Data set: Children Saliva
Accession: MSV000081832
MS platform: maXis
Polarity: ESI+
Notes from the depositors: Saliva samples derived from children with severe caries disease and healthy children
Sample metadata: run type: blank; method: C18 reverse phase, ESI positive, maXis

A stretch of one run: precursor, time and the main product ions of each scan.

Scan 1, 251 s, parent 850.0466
           m/z    intensidade
      850.0523             20
      809.2032              7
      808.9764             15
      807.9999            100
      772.5602              6
      771.1307              7
      675.9716             15
      668.0674              9
      662.2180              9
      655.9808             21
      628.9757              7
      571.3417             10
      566.7468              6
      563.9813             10
      552.9357              8
      478.8908             10
      447.6917             11
      412.7296              8
      389.9339              6
      379.0377             11
      236.9623              7
      226.1122              8

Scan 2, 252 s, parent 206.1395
           m/z    intensidade
      206.1422            100
      188.1304             15
      187.1250             12
      186.9458             16
      181.9512             20
      176.1004             15
      170.1163             16
      166.9639              8
      166.1940              6
      161.0540             22
      153.9951             11
      149.0654             18
      144.9812             16
      136.1019             15
      125.9665             11
      102.0548              3
       89.9396             22

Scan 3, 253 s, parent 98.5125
           m/z    intensidade
       98.5138            100
       96.5042             18
       89.5091             20
       87.0021             28
       78.0002             21

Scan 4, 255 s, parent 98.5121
           m/z    intensidade
       98.5113            100
       97.0111             54
       89.5058             67
       87.0048             86
       78.4964             20

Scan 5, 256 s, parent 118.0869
           m/z    intensidade
      118.0864            100
      106.9881             12

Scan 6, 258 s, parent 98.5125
           m/z    intensidade
       96.0094             30
       88.9514             19
       87.0038            100
       86.0236             35
       76.9997             27

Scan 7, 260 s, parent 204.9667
           m/z    intensidade
      198.0088             58
      196.0146             30
      187.1323             58
      186.1114            100
      176.0169             38
      175.0775             53
      174.1264             55
      174.1119             41
      171.0820             52
      168.1003             47
      158.0025             65
      148.0196             42
      145.9325             39
      141.9591             61
      131.9325             52
      114.0588             73
       76.0711             48

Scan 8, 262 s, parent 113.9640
           m/z    intensidade
      113.9644            100
       88.1040              4
       86.0578              8

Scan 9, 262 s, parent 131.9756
           m/z    intensidade
      125.9683             29
      125.0030             10
      122.0207             30
      121.9666             16
      118.9755             25
      113.9627            100
       90.9015             18
       78.9995             32

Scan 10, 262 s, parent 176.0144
           m/z    intensidade
      176.0108             21
      171.0234             21
      162.9494             23
      159.9624             38
      158.1209             37
      158.0055            100
      156.9656             67
      156.0794             33
      154.0305             25
      153.0427             31
      151.9833             30
      151.9474             50
      141.1040             35
      139.1094             23
      135.9275             19
      133.9315             38
      132.0054             18
      129.0692             29
      123.0213             43
      117.0357             27
      113.9633             47
      106.9897             48

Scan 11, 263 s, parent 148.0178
           m/z    intensidade
      134.0096             14
      133.9652             35
      130.0146             28
      129.9973             17
      124.0188             22
      123.9624            100
      106.9543             11
      105.9611             24
       90.9014             17

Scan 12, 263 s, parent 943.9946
           m/z    intensidade
      943.9921            100
      941.5413             31
      890.7295             18
      880.2458             24
      849.8932             33
      789.3416             26
      780.1498             23
      776.2711             21
      741.9951             23
      677.9802             21
      646.4618             21
      605.9606             22
      602.4818             21
      595.8760             18
      595.8195             23
      591.0155             30
      555.2943             26
      411.8013             31
      401.2931             18
      350.8268             18
      305.8735             30
      304.1216             30

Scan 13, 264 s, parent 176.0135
           m/z    intensidade
      176.0128             39
      170.0846             40
      169.9536             29
      157.9997            100
      156.9730             31
      155.0418             34
      151.9375             90
      144.0372             40
      141.9793             17
      141.9599             23
      135.9285             14
      133.9304             43
      133.1044             44
      132.0036             59
      125.0048             25
      113.0512             18
      106.9946             66
      102.0640             38
       96.9601             26

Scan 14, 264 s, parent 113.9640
           m/z    intensidade
      113.9633            100
      100.9406              6

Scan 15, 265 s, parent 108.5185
           m/z    intensidade
       98.6084             13
       98.5112            100
       97.5128             48
       96.0113             36
       89.5474             10
       87.2633              5
       87.0051             45

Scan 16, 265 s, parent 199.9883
           m/z    intensidade
      197.9911             14
      184.1018             24
      183.1753             20
      179.0014             18
      176.9743             41
      176.0104             45
      171.9759             18
      169.9384             18
      158.9621             69
      158.9427             30
      158.0029            100
      150.9736             11
      148.9831             19
      146.9639             27
      133.9873             26
      128.9548             14
      117.9323             28
      117.0909             24
      116.9774             25
      115.9738             18
      114.9697             14
      106.9928             26

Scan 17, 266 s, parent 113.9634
           m/z    intensidade
      113.9629            100
      103.9454              2
      100.9322             10

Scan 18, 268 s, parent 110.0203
           m/z    intensidade
      110.0206            100
       99.9497              5
       99.9000              2
       99.0134             31
       98.0104             18
       97.9300              4
       96.0072             11
       90.0091             15
       87.0020              8
       78.0003             15

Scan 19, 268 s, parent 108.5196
           m/z    intensidade
       98.5143            100
       97.5155             20
       87.0068             40
       86.0029              6

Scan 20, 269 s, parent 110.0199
           m/z    intensidade
      110.0201            100
       99.0140             23
       98.0140             10
       96.0110              5
       88.9923              3
       87.0036             52
       78.0066              7
       77.0038              6

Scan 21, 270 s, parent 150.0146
           m/z    intensidade
      150.0159             34
      146.9682             33
      132.9696             28
      132.0018            100
      131.9292             55
      123.0896             30
      122.0302             31
       90.9038             25
       89.0582             36

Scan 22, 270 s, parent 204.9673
           m/z    intensidade
      186.9578             31
      186.1131            100
      176.0033             43
      175.1178             31
      167.9551             36
      157.9982             44
      124.0869             46
      121.1342             35
      118.9655             11
      117.0143             25

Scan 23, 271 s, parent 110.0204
           m/z    intensidade
      110.0208            100
       99.0131             59
       98.9031              5
       98.0167              8
       90.9488              7
       90.0085              9
       87.0021             14
       78.0006             10

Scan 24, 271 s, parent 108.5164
           m/z    intensidade
      100.9422              8
       98.5119            100
       97.5150             30
       89.5080             13
       87.0030             27

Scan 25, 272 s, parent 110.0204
           m/z    intensidade
      110.0199            100
      101.0309              5
       99.0120             89
       98.0129             11
       96.0250             19
       96.0104             25
       90.0081             42
       87.0473             11
       87.0039             33
       82.9947             12
       77.9959             14

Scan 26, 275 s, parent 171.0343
           m/z    intensidade
      171.0338             11
      165.9787             11
      153.1199             10
      150.0045              7
      149.9570             12
      148.0173             15
      147.9462             13
      132.0014             12
      131.9291              6
      131.0724             10
      130.9990             16
      130.9639             11
      130.0093            100
      125.0071             12
      107.9646             14
       88.9808             11
       86.0175              8
       78.9955             12

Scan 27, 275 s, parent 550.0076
           m/z    intensidade
      550.0014             26
      538.5051             36
      527.4832             21
      526.9913            100
      508.9943             19
      508.9086             19
      502.7274             20
      487.1319             20
      468.0813             26
      467.8251             20
      452.9741             23
      431.0714             21
      416.3414             28
      387.6675             19
      374.8171             27
      358.9340             20
      346.9692             22
      324.9236             18
      177.9967             18
      142.0284             20
      134.9725             21
      115.9598             27

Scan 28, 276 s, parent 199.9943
           m/z    intensidade
      183.1332             20
      182.9485             33
      178.9644             32
      178.0147             27
      177.0141             33
      176.9704             61
      176.0132            100
      175.0287             25
      165.1698             20
      163.1446             24
      159.9613             56
      158.9939             31
      158.9612             65
      158.0054             44
      157.9758             38
      148.9762             26
      148.0170             35
      146.9622             18
      128.9505             41
      117.0639             29
      115.9795             19
      114.9727             55

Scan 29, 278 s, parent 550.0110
           m/z    intensidade
      550.0036             35
      546.9754             28
      538.5139             68
      530.7678             32
      528.9966             42
      527.4987             66
      526.9882            100
      519.6156             34
      517.0029             42
      508.3834             38
      508.0290             27
      492.4832             47
      482.0660             30
      460.3591             32
      435.0155             42
      360.0274             32
      320.9185             33
      277.9325             45
      275.0261             34
      250.0102             28
      247.1093             30
      115.9577             78

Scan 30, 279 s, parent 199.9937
           m/z    intensidade
      183.0074             13
      182.9623             41
      181.1601             35
      176.9800             17
      176.0134            100
      160.0070             21
      159.9679             20
      159.9377             16
      158.9611             67
      158.0062             60
      148.9796             32
      136.0329             20
      125.0016             15
      116.9755             62
      108.0904             26
      106.9946             24

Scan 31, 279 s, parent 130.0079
           m/z    intensidade
      130.0091            100
      125.0033              4
      119.0159             10
      110.0178             13
      107.0122             14
       99.0150             11
       89.0684             17
       83.0486             14

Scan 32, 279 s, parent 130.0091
           m/z    intensidade
      130.0072            100
      118.9675             13
      116.9720             12
      104.0098             17
      101.9438             21
       88.9809             13
       88.9559             13
       88.0754             16
       86.0424              3
       86.0206             10
       78.9974             12

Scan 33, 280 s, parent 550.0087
           m/z    intensidade
      548.4279             14
      545.9450             13
      539.5214             15
      539.0137             24
      538.5134             24
      537.4879             15
      527.9891             18
      527.4888             20
      526.9932            100
      525.9938             13
      520.5035             16
      517.0456             17
      510.1011             14
      482.4952             13
      478.3870             16
      453.9565             16
      397.0225             13
      229.9661             14
      229.9255             16
      133.9764             14
      115.9550             41
       99.9864             18

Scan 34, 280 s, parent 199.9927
           m/z    intensidade
      199.9920             27
      194.9358             21
      177.0147             28
      176.9715             30
      176.0106             68
      166.9707             23
      158.9600             58
      158.0022            100
      138.9706             28
      128.9570             56
      125.0032             18
      116.9739             18
      115.9591             23

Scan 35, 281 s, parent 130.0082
           m/z    intensidade
      130.0079            100
      114.9583             11
      111.0799              5
      110.0205             50
       99.0124             22
       86.0175             23

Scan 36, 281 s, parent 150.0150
           m/z    intensidade
      132.0022             82
      130.0070             80
      126.9805             61
      118.9813             77
       91.0532            100

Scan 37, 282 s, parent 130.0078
           m/z    intensidade
      130.0082            100
      111.0766              6
      110.0198              8
      108.0109             14
       89.0063              9
       88.9819             11
       88.9072             11
       86.0318              4
       78.9951             10

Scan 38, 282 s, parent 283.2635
           m/z    intensidade
      283.2656            100
      247.2451             51
      244.0736             23
      239.9843             16
      226.8911             30
      207.2126             18
      183.1422             30
      181.0995             23
      178.1638             24
      166.1298             31
      135.0981             23
      126.0546             28
      121.1006             31
      115.0772             32
       99.1163             27
       85.1057             23
       83.0872             25

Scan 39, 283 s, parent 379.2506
           m/z    intensidade
      373.0716             34
      339.0173             39
      338.8934             35
      323.0455             31
      321.9381             31
      313.1823             40
      310.8880             48
      298.0291             31
      294.1524             45
      292.1078             31
      282.8486             28
      281.9761             27
      281.8716             35
      278.1470             33
      277.1514             32
      222.9848             30
      212.0539             34
      211.0222             43
      210.0444             43
      209.0486            100
      193.0493             77
      190.9074             37

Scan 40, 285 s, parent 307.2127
           m/z    intensidade
      307.2107            100
      305.2447             65
      289.2733             32
      285.9125             35
      285.1123             24
      278.0640             43
      270.0188             25
      267.1610             24
      265.9119             33
      265.0240             25
      264.8812             35
      243.9208             26
      239.1086             37
      238.9448             29
      224.1015             36
      223.1251             42
      221.9474             41
      208.0281             24
      192.0985             35
      153.0095             48
      125.0184             35
      115.0727             35

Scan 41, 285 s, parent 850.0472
           m/z    intensidade
      810.0192             18
      808.9997             17
      807.9931            100
      780.9318              7
      753.7109              6
      738.4187              7
      679.3679              6
      675.9830             15
      668.7794              6
      543.9613              7
      527.1596             10
      512.9505              6
      451.9783              8
      449.1694              6
      364.9529              6
      311.8452              8
      299.9519             12
      288.0031              8
      247.0218              7
      246.9180              6
      245.9429              9
      184.0787              8

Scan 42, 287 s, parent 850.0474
           m/z    intensidade
      810.0233             16
      808.9976             25
      808.1174              7
      808.0010            100
      697.7427             10
      675.9664             10
      625.6074              8
      603.4656             11
      600.6392             11
      563.9742              8
      552.3971             14
      549.1881             10
      537.8364              8
      533.0956              9
      491.1516              8
      433.2769              8
      431.9416             13
      400.8974             12
      386.9532             10
      359.9501             16
      250.9186             11
      184.0716              7

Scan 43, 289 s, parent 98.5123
           m/z    intensidade
       94.9228             25
       89.9402            100
       87.0025             92

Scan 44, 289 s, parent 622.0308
           m/z    intensidade
      622.0288            100
      575.2163              3
      558.0048              3
      540.0080             10
      539.9670              3
      477.9835              4
      456.0034              5
      443.9904              3
      415.1393              3
      373.9696              4
      351.9571              4
      289.9519              4
      289.2828              3
      286.9030              3
      269.9415              3
      249.9996              3
      248.9174              3
      246.9790              4
      227.9225              5
      204.9750              3
      186.9582              3
      156.9877              3

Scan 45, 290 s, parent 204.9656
           m/z    intensidade
      193.9300             29
      186.9601             65
      186.1131             23
      174.1107            100
      173.0052             17
      170.1115             29
      169.0353             38
      168.1049             28
      163.9458             40
      158.0206             12
      146.9503             27
      143.1028             34
      142.0834             29
      137.0730             29
      102.0578             69
       76.0830             37

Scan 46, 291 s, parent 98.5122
           m/z    intensidade
       96.0105             29
       90.0037             34
       87.0061            100

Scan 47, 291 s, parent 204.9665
           m/z    intensidade
      191.9492             60
      188.1288             88
      187.9953             34
      186.1116             47
      163.9417             59
      158.0022             39
      145.9294            100
      129.9652             50
      125.0029             56
      118.9393             35
      101.9659             48

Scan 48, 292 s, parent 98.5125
           m/z    intensidade
       96.0754              6
       96.0104             76
       90.0092             19
       87.0034            100
       86.0088             19
       77.9987             67
       77.0021             32

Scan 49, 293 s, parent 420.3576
           m/z    intensidade
      420.3581            100
      418.1492              9
      398.7035              8
      386.3986             16
      376.8812              7
      336.8312             10
      321.1411              7
      319.9872             12
      318.9198              9
      316.9379              9
      313.1953             10
      307.1244             10
      268.1078             13
      247.1045             10
      235.0237              7
      220.8725             11
      217.0664              8
      215.9853             12
      205.1486              8
      201.0924              7
      184.0724              8
      111.1168             10

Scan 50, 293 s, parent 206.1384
           m/z    intensidade
      206.1367            100
      186.9543             32
      183.9443             16
      183.0065             10
      168.9916             14
      166.9567             10
      165.1146             14
      164.9590              3
      159.9872             18
      145.9275             11
      142.9521              8
      117.9822             16
      102.0588             17
       97.9669             11

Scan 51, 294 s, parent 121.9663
           m/z    intensidade
      121.9683             48
      113.9667            100
      111.9701             31

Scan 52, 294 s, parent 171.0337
           m/z    intensidade
      149.9385             11
      149.0209             12
      148.0180             43
      132.0741              9
      131.9294             27
      131.0090             22
      130.0073            100
      129.9338              5
      126.0552             10
      104.9601             11

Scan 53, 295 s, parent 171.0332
           m/z    intensidade
      167.9451              7
      158.9599             16
      150.0158             14
      149.9485             15
      148.9781             14
      148.0194             90
      142.0393             31
      131.9324             29
      130.0078            100
      129.9549             19
      125.1040             20
      109.1036             20
      104.0139             22
       89.9382             13
       88.9806             17

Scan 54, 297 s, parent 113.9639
           m/z    intensidade
      113.9638            100
      107.9391              7
      101.0067             14
      100.9436             12

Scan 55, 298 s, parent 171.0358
           m/z    intensidade
      171.0333             26
      167.9491             19
      151.9593             22
      150.0134              5
      149.9410             41
      149.0448             20
      148.0210             97
      132.0003              6
      130.9678             14
      130.0082            100
      129.9348             15

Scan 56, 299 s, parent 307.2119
           m/z    intensidade
      307.2079            100
      302.9918             15
      290.2722             25
      289.9131             25
      289.2827             28
      276.0235             19
      273.2527             17
      272.9003             22
      266.8647             23
      262.9271             27
      260.0602             27
      238.9254             22
      230.8447             18
      230.0431             24
      222.9580             27
      213.8945             35
      209.0111             32
      196.9397             28
      153.0204             46
      153.0003             21
      142.9633             19
      141.9607             27

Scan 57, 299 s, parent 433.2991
           m/z    intensidade
      433.2957            100
      415.3295             21
      414.2254             24
      408.2332             30
      391.9165             27
      376.0455             26
      373.1514             20
      347.1968             22
      328.8477             20
      321.8515             21
      268.0952             23
      242.9423             30
      228.9975             21
      215.9058             21
      198.9918             21
      198.0127             21
      195.9965             24
      181.0491             21
      180.9808             29
      178.9991             22
      176.9899             23
      175.0023             20

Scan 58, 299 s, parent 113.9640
           m/z    intensidade
      113.9651            100
      104.0125             11
      103.0094             15
      100.9448             11
       87.0640             18

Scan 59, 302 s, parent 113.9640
           m/z    intensidade
      113.9640            100
      108.0129              9
      102.0066              7
       94.0031             12
       90.9406              7

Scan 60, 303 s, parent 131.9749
           m/z    intensidade
      131.9717             55
      122.0162             31
      121.9663            100
      113.9632             21
      113.0937             25
      113.0638             17
      108.9110             19
      103.9963             21
      103.9587             16
       90.9019             54
       88.0147             38
       87.0984             12
       87.0039             23
       86.0952             21
       80.9930             16

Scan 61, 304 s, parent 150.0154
           m/z    intensidade
      150.0115            100
      146.9710             20
      142.0149             18
      141.9526             20
      140.9550             21
      133.0848             17
      132.0030             34
      119.0833             22
      105.9655             23
       95.0408             14
       89.0596             14

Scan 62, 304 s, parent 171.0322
           m/z    intensidade
      169.1021             12
      151.0476             15
      150.0149             10
      149.9511             30
      148.9762             10
      148.0197             53
      132.0154             13
      131.9465             11
      131.9332             13
      130.9762             11
      130.0070            100
      107.9564             11
      106.9868             12
       86.0185             11

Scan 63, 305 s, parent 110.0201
           m/z    intensidade
      110.0193            100
      105.0141              4
       99.9489              5
       99.0119             22
       98.8693              1
       96.9505              5
       96.0093             21
       95.9732              4
       88.0068              4
       87.0052             24
       82.9960              6
       81.9331              3
       78.0010              5
